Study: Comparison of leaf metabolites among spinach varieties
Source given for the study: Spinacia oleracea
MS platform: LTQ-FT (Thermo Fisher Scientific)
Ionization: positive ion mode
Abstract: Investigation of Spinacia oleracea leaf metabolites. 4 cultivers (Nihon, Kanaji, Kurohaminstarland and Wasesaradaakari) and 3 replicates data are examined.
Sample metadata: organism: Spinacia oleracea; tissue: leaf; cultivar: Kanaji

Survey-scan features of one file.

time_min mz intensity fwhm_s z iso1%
43.16 779.509 1.3e5 98 - -
43.16 1118.723 7.1e4 170 - -
43.19 613.483 5.8e5 104 1 36
43.19 376.038 3.9e5 317 1 16
43.19 780.546 3.0e5 102 1 20
43.19 380.032 9.6e4 49 - -
43.22 778.478 6.6e4 63 - -
43.32 954.617 5.7e5 107 1 53
43.32 1119.727 5.2e4 157 - -
43.35 778.505 2.8e5 96 - -
43.35 778.555 1.7e5 95 1 47
43.35 778.570 6.4e4 93 - -
43.38 937.590 2.7e5 95 - -
43.38 939.597 5.1e4 90 - -
43.40 775.537 2.3e5 109 - -
43.48 938.593 1.4e5 97 - -
43.54 378.035 3.2e5 224 - -
43.54 496.340 2.0e5 13 1 24
43.65 380.032 9.2e4 38 - -
43.67 235.181 1.4e5 6 1 28
43.73 235.180 2.0e5 34 1 20
43.94 522.355 5.0e4 17 1 39
44.00 235.180 1.8e5 10 1 22
44.50 380.032 8.3e4 20 - -
44.59 235.180 2.0e5 52 1 20
44.59 380.032 7.8e4 35 - -
44.90 522.355 5.6e4 22 1 28
45.11 235.180 1.9e5 23 - -
45.31 235.181 1.8e5 14 1 22
45.54 378.035 2.3e5 12 - -
45.62 750.507 5.3e5 69 1 47
45.83 378.035 2.3e5 13 - -
46.04 378.035 2.3e5 20 - -
46.10 235.181 1.3e5 7 - -
46.32 378.035 2.4e5 53 - -
46.32 380.032 7.5e4 95 - -
46.51 235.180 1.7e5 53 1 20
46.79 601.425 5.2e5 40 1 48
46.83 380.032 6.5e4 11 - -
46.95 380.032 6.9e4 8 - -
46.98 617.420 5.8e4 38 1 40
47.05 740.522 6.0e4 79 - -
47.24 235.181 1.6e5 8 - -
47.37 380.032 7.5e4 29 - -
47.37 377.041 5.0e4 27 - -
47.47 235.180 1.7e5 8 1 25
47.63 235.180 1.8e5 8 - -
47.79 235.180 1.8e5 15 - -
47.85 764.532 5.8e5 54 1 50
47.85 380.032 1.0e5 89 - -
47.85 583.416 5.6e4 13 1 46
47.85 1355.786 5.2e4 63 - -
47.88 376.038 4.4e5 223 1 15
47.88 379.289 1.1e5 14 - -
47.88 643.589 9.3e4 59 1 44
47.97 748.510 2.0e5 48 - -
48.00 1070.860 5.6e4 44 1 69
48.05 601.427 5.4e5 31 1 47
48.11 749.513 6.3e4 44 1 16
48.14 585.452 9.3e5 43 1 38
48.14 747.507 4.7e5 46 - -
48.14 758.616 6.3e4 30 1 38
48.17 235.181 1.4e5 7 - -
48.20 626.480 7.2e4 43 1 49
48.23 778.551 1.3e5 46 1 53
48.23 587.460 6.9e4 46 - -
48.23 585.436 5.2e4 35 1 38
48.29 379.280 7.6e4 36 - -
48.34 1101.699 6.0e4 153 - -
48.40 758.513 8.6e4 61 1 56
48.44 758.570 4.3e6 59 1 43
48.47 378.035 3.3e5 107 1 12
48.47 759.559 1.8e5 72 - -
48.47 379.286 1.3e5 39 2 39
48.47 758.600 8.3e4 76 1 63
48.47 379.277 7.4e4 28 2 36
48.50 758.539 4.0e5 81 1 47
48.59 235.180 1.5e5 29 - -
48.78 235.180 1.7e5 18 1 22
48.99 380.032 7.4e4 13 - -
49.02 235.181 1.7e5 15 1 21
49.05 1366.844 5.1e4 98 1 81
49.08 738.507 1.8e5 64 1 52
49.66 235.181 1.3e5 14 - -
50.38 380.032 8.1e4 47 - -
50.48 377.041 6.3e4 37 - -
50.51 235.180 2.1e5 57 - -
50.51 1139.653 5.8e4 253 - -
50.64 378.035 3.6e5 39 1 12
50.64 794.578 7.0e4 33 1 54
50.74 235.180 2.2e5 14 - -
50.80 377.041 5.9e4 10 - -
50.87 619.436 1.0e5 12 1 44
50.87 617.420 5.0e4 16 1 56
50.90 380.032 1.0e5 26 - -
50.93 235.180 2.6e5 19 1 21
51.15 235.180 2.4e5 14 1 21
51.34 607.291 4.4e5 24 1 43
51.40 235.180 2.7e5 17 - -
51.49 376.038 4.9e5 174 1 14
